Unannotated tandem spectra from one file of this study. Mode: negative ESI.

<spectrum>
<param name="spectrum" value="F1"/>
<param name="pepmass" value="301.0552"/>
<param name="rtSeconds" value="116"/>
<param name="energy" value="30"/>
<mass_to_charge>125.0214 301.0541</mass_to_charge>
<i>2810 10000</i>
</spectrum>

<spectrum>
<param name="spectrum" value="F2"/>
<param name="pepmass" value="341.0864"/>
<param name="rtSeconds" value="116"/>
<mass_to_charge>341.0870</mass_to_charge>
<i>10000</i>
</spectrum>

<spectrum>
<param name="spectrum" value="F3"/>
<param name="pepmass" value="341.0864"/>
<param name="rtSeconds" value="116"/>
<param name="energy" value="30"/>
<mass_to_charge>59.0118 71.0114 89.0217 101.0218 113.0217 119.0322 135.0426 179.0319 179.0526</mass_to_charge>
<i>2759 2441 3806 1959 1832 1661 2986 10000 1641</i>
</spectrum>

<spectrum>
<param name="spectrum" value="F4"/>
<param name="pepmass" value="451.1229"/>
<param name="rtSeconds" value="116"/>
<mass_to_charge>451.1224</mass_to_charge>
<i>10000</i>
</spectrum>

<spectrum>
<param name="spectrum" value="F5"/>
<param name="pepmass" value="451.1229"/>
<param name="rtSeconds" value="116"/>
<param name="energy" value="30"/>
<mass_to_charge>72.4128 96.8593 289.0693</mass_to_charge>
<i>3896 7305 10000</i>
</spectrum>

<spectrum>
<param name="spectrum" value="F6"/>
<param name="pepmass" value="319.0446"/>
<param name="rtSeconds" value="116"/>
<mass_to_charge>319.0446</mass_to_charge>
<i>10000</i>
</spectrum>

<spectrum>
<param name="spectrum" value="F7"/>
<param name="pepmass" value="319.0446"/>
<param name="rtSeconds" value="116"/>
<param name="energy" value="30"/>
<mass_to_charge>72.7560 96.8616 125.0216 137.0220</mass_to_charge>
<i>7383 9150 7524 10000</i>
</spectrum>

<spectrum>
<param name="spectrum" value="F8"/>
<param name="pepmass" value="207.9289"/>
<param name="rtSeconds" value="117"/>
<mass_to_charge>205.9339 207.9289</mass_to_charge>
<i>432 10000</i>
</spectrum>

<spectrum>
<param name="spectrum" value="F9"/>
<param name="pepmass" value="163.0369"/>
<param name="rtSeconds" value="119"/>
<mass_to_charge>161.0423 163.0370</mass_to_charge>
<i>1603 10000</i>
</spectrum>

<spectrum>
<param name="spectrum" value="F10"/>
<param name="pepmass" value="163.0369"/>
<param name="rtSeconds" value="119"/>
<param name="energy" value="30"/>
<mass_to_charge>96.8613 118.9896 119.0474 163.0370</mass_to_charge>
<i>392 624 10000 939</i>
</spectrum>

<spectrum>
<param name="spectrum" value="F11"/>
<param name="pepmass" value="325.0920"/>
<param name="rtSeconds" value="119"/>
<mass_to_charge>161.0423 163.0370 164.0396 165.0368 325.0920</mass_to_charge>
<i>1603 10000 613 648 6113</i>
</spectrum>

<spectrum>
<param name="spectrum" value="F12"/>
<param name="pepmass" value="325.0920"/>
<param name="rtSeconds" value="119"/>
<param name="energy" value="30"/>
<mass_to_charge>96.8566 96.8634 119.0471 163.0371</mass_to_charge>
<i>1058 1447 6929 10000</i>
</spectrum>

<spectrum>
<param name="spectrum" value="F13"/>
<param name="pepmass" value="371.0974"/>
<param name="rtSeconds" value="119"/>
<mass_to_charge>161.0423 163.0370 164.0396 165.0368 325.0920 326.0950 371.0974</mass_to_charge>
<i>138 859 53 56 525 69 10000</i>
</spectrum>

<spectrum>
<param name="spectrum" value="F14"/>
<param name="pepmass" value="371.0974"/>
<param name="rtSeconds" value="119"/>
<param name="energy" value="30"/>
<mass_to_charge>119.0474 163.0371 209.0274</mass_to_charge>
<i>2771 10000 261</i>
</spectrum>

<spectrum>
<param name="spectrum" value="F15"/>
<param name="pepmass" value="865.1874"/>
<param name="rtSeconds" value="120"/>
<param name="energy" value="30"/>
<mass_to_charge>72.4525 96.8566 96.8634</mass_to_charge>
<i>10000 5801 6846</i>
</spectrum>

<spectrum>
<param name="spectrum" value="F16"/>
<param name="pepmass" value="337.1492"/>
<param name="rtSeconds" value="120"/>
<mass_to_charge>337.1492</mass_to_charge>
<i>10000</i>
</spectrum>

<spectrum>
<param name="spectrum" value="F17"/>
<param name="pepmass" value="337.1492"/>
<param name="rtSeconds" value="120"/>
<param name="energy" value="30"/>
<mass_to_charge>96.8613</mass_to_charge>
<i>10000</i>
</spectrum>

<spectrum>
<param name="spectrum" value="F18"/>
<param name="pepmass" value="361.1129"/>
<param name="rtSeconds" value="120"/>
<mass_to_charge>361.1130</mass_to_charge>
<i>10000</i>
</spectrum>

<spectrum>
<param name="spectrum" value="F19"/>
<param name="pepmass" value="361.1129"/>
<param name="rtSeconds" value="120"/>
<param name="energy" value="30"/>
<mass_to_charge>72.4414 96.8564 96.8632</mass_to_charge>
<i>7871 7036 10000</i>
</spectrum>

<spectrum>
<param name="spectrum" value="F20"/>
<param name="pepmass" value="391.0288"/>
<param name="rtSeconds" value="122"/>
<mass_to_charge>391.0290</mass_to_charge>
<i>10000</i>
</spectrum>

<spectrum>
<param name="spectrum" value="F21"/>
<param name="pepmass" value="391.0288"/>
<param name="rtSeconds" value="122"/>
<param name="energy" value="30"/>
<mass_to_charge>96.8601 300.9963 391.0282</mass_to_charge>
<i>1935 2184 10000</i>
</spectrum>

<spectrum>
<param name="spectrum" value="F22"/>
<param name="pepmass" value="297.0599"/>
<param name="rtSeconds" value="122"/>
<mass_to_charge>297.0602</mass_to_charge>
<i>10000</i>
</spectrum>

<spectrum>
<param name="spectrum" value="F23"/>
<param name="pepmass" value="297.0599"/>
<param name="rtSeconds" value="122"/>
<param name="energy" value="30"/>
<mass_to_charge>75.0064 96.8573 135.0269</mass_to_charge>
<i>615 611 10000</i>
</spectrum>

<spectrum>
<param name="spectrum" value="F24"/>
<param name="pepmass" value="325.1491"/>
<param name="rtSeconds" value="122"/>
<mass_to_charge>321.1547 325.1490</mass_to_charge>
<i>184 10000</i>
</spectrum>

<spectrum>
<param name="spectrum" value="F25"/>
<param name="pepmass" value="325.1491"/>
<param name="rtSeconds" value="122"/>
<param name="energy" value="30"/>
<mass_to_charge>72.5727 96.8617 119.0476 163.0369</mass_to_charge>
<i>5332 10000 8062 9224</i>
</spectrum>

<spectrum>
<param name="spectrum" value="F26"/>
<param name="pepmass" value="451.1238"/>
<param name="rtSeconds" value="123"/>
<mass_to_charge>285.0603 286.0627 315.0709 316.0730 341.0863 342.0889 451.1238</mass_to_charge>
<i>5586 583 5649 602 3137 351 10000</i>
</spectrum>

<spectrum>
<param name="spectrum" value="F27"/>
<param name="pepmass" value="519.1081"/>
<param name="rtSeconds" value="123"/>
<mass_to_charge>519.1081</mass_to_charge>
<i>10000</i>
</spectrum>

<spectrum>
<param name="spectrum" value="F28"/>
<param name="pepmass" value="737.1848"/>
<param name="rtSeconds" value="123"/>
<mass_to_charge>737.1866</mass_to_charge>
<i>10000</i>
</spectrum>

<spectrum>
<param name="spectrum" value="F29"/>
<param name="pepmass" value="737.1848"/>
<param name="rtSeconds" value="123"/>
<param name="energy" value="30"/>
<mass_to_charge>285.0578</mass_to_charge>
<i>10000</i>
</spectrum>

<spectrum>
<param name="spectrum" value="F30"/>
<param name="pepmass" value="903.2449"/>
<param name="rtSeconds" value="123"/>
<mass_to_charge>903.2451</mass_to_charge>
<i>10000</i>
</spectrum>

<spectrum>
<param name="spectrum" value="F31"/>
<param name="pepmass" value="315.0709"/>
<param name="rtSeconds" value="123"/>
<mass_to_charge>285.0603 286.0627 315.0709</mass_to_charge>
<i>9883 1033 10000</i>
</spectrum>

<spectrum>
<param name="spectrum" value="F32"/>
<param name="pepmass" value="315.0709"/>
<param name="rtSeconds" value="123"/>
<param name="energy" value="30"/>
<mass_to_charge>109.0266 153.0165 315.0703</mass_to_charge>
<i>10000 9360 3140</i>
</spectrum>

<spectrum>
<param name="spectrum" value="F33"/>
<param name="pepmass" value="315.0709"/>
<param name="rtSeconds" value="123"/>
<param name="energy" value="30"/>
<mass_to_charge>96.8593 109.0267 153.0164 315.0699</mass_to_charge>
<i>2913 7041 10000 5273</i>
</spectrum>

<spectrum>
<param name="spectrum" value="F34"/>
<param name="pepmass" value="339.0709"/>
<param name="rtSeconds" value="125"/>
<mass_to_charge>321.0598 339.0710</mass_to_charge>
<i>258 10000</i>
</spectrum>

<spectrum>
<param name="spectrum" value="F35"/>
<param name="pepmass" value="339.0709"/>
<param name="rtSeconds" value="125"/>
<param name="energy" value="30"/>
<mass_to_charge>72.1992 96.8590 177.0162 339.0699</mass_to_charge>
<i>578 831 10000 1866</i>
</spectrum>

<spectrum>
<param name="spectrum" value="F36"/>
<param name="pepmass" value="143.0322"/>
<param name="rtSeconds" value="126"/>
<mass_to_charge>143.0323</mass_to_charge>
<i>10000</i>
</spectrum>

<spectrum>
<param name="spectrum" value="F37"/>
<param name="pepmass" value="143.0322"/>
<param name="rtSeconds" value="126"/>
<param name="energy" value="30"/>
<mass_to_charge>85.0269</mass_to_charge>
<i>10000</i>
</spectrum>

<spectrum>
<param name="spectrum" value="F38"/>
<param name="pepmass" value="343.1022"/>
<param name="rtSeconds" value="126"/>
<mass_to_charge>343.1024</mass_to_charge>
<i>10000</i>
</spectrum>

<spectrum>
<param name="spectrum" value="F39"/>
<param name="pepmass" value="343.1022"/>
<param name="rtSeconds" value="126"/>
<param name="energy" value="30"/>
<mass_to_charge>72.4080 96.8586</mass_to_charge>
<i>6147 10000</i>
</spectrum>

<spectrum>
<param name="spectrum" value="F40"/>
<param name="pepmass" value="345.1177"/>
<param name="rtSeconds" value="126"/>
<mass_to_charge>345.1178</mass_to_charge>
<i>10000</i>
</spectrum>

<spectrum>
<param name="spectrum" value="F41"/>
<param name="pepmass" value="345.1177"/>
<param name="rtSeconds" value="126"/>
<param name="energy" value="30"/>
<mass_to_charge>73.0881 96.8617</mass_to_charge>
<i>5972 10000</i>
</spectrum>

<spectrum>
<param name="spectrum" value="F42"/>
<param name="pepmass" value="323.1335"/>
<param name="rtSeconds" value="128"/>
<mass_to_charge>323.1335</mass_to_charge>
<i>10000</i>
</spectrum>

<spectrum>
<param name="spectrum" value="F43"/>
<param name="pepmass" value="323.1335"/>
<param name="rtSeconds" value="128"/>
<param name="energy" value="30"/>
<mass_to_charge>59.0117 71.0116 89.0217 323.1324</mass_to_charge>
<i>4033 2421 2068 10000</i>
</spectrum>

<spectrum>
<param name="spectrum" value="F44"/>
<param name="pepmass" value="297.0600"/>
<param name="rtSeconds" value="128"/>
<mass_to_charge>295.0451 297.0602</mass_to_charge>
<i>432 10000</i>
</spectrum>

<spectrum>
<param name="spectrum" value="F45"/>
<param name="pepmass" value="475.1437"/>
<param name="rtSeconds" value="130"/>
<mass_to_charge>327.0714 328.0742 331.0659 475.1437</mass_to_charge>
<i>3821 586 583 10000</i>
</spectrum>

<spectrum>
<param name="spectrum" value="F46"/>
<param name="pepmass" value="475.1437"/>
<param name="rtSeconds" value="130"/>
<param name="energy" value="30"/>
<mass_to_charge>161.0214 475.1436</mass_to_charge>
<i>10000 7129</i>
</spectrum>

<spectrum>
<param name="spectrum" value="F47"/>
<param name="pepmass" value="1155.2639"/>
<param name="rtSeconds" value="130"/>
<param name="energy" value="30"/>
<mass_to_charge>96.8560 96.8630 425.0838 577.1308</mass_to_charge>
<i>5317 10000 3047 3406</i>
</spectrum>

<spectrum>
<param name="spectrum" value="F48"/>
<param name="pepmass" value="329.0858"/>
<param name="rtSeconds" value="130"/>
<mass_to_charge>329.0854</mass_to_charge>
<i>10000</i>
</spectrum>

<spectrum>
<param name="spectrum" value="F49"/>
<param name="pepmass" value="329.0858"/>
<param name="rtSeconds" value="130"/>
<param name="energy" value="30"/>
<mass_to_charge>96.8609 209.0423</mass_to_charge>
<i>10000 3318</i>
</spectrum>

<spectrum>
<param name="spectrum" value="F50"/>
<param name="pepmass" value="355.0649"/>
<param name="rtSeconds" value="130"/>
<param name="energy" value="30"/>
<mass_to_charge>72.3549 96.8609 133.0267</mass_to_charge>
<i>6694 10000 3508</i>
</spectrum>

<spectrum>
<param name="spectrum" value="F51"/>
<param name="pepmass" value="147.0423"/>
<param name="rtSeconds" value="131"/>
<mass_to_charge>147.0423</mass_to_charge>
<i>10000</i>
</spectrum>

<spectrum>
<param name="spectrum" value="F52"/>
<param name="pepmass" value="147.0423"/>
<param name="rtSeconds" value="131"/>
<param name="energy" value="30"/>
<mass_to_charge>96.8600 119.0474 129.0316 147.0422</mass_to_charge>
<i>707 1600 2433 10000</i>
</spectrum>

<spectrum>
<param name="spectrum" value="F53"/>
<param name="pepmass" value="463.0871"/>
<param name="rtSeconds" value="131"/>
<mass_to_charge>463.0870</mass_to_charge>
<i>10000</i>
</spectrum>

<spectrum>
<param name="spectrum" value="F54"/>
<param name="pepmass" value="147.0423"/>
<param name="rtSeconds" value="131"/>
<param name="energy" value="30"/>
<mass_to_charge>96.8589 119.0472 129.0315 130.0393 147.0421</mass_to_charge>
<i>645 2010 2010 463 10000</i>
</spectrum>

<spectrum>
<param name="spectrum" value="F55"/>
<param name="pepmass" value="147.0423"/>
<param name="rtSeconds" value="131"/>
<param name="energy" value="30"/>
<mass_to_charge>119.0472 129.0314 147.0421</mass_to_charge>
<i>1892 2314 10000</i>
</spectrum>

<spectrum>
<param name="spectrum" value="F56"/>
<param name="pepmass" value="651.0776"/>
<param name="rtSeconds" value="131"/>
<mass_to_charge>651.0763</mass_to_charge>
<i>10000</i>
</spectrum>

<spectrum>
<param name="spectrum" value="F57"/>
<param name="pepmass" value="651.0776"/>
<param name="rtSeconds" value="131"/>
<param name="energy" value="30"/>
<mass_to_charge>96.8613 299.0179</mass_to_charge>
<i>10000 3049</i>
</spectrum>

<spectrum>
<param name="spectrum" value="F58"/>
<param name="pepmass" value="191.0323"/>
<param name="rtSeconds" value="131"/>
<mass_to_charge>147.0423 148.0452 161.0212 191.0323</mass_to_charge>
<i>5034 330 928 10000</i>
</spectrum>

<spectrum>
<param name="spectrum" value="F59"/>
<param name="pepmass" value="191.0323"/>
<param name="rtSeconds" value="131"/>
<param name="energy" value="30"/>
<mass_to_charge>68.9958 85.0269 87.0063 91.0527 95.0473 102.9460 103.0526 105.0318 111.0059 119.0473 121.0264 129.0315 130.0395 145.0262 146.0346 147.0423 163.0372 173.0221 191.0323</mass_to_charge>
<i>225 465 483 671 322 280 468 694 1892 1906 1449 2524 291 327 358 10000 992 402 1637</i>
</spectrum>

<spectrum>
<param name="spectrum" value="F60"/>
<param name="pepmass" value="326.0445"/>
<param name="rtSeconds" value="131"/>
<mass_to_charge>325.0378 326.0442</mass_to_charge>
<i>558 10000</i>
</spectrum>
